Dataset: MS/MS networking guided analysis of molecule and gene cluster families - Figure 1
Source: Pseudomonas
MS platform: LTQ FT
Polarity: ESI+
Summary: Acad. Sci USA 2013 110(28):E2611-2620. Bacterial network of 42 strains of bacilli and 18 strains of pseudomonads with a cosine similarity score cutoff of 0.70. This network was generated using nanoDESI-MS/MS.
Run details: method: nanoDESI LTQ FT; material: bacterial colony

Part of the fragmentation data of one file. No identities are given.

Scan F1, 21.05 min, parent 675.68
mzs = [596.40, 608.10, 608.98, 609.79, 630.30, 630.99, 632.25, 653.67, 658.61, 659.36]
intensities = [539, 616, 1000, 591, 819, 641, 426, 779, 967, 752]

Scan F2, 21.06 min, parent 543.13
mzs = [381.22, 474.03, 475.02, 476.10, 492.86, 496.79, 514.85, 524.42, 525.38, 526.32]
intensities = [264, 901, 1000, 305, 277, 237, 237, 990, 593, 358]

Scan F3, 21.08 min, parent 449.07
mzs = [223.10, 311.98, 313.04, 365.25, 379.99, 381.13, 393.39, 402.07, 403.17, 431.26]
intensities = [594, 135, 131, 196, 344, 1000, 246, 106, 978, 133]

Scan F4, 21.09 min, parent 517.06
mzs = [353.66, 401.42, 434.96, 448.01, 449.07, 471.05, 472.21, 498.34, 499.41, 516.80]
intensities = [285, 245, 244, 378, 661, 232, 273, 1000, 511, 336]

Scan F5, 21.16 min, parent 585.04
mzs = [394.38, 447.97, 458.38, 516.07, 517.07, 521.14, 563.09, 566.37, 567.29, 575.15]
intensities = [658, 792, 863, 1000, 913, 644, 587, 676, 550, 488]

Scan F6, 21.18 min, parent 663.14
mzs = [593.97, 594.95, 596.06, 605.09, 615.98, 617.08, 618.28, 638.87, 644.20, 645.22]
intensities = [776, 1000, 395, 323, 975, 609, 598, 331, 865, 665]

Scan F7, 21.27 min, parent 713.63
mzs = [576.98, 592.43, 643.93, 644.93, 666.18, 667.11, 668.33, 669.46, 694.28, 695.43]
intensities = [377, 536, 659, 956, 683, 874, 501, 1000, 914, 999]

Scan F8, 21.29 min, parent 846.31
mzs = [776.92, 778.90, 785.41, 799.06, 800.04, 801.11, 821.96, 822.81, 827.00, 827.94]
intensities = [681, 590, 566, 964, 884, 523, 608, 753, 963, 1000]

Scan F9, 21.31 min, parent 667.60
mzs = [530.77, 597.86, 598.90, 599.92, 620.36, 621.15, 622.09, 643.30, 648.39, 649.24]
intensities = [659, 530, 937, 410, 466, 388, 354, 353, 1000, 835]

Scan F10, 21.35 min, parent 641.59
mzs = [528.47, 572.27, 573.14, 574.13, 594.95, 617.43, 618.36, 621.97, 622.69, 623.66]
intensities = [519, 718, 1000, 325, 529, 373, 330, 322, 955, 544]

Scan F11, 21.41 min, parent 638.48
mzs = [569.10, 570.05, 570.99, 591.02, 591.96, 593.05, 615.25, 619.52, 620.39, 621.19]
intensities = [861, 474, 1000, 502, 361, 547, 395, 789, 547, 442]

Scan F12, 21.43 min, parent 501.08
mzs = [226.29, 298.19, 365.26, 381.24, 429.38, 432.13, 433.12, 455.14, 482.28, 483.44]
intensities = [302, 665, 808, 249, 1000, 296, 319, 454, 372, 515]
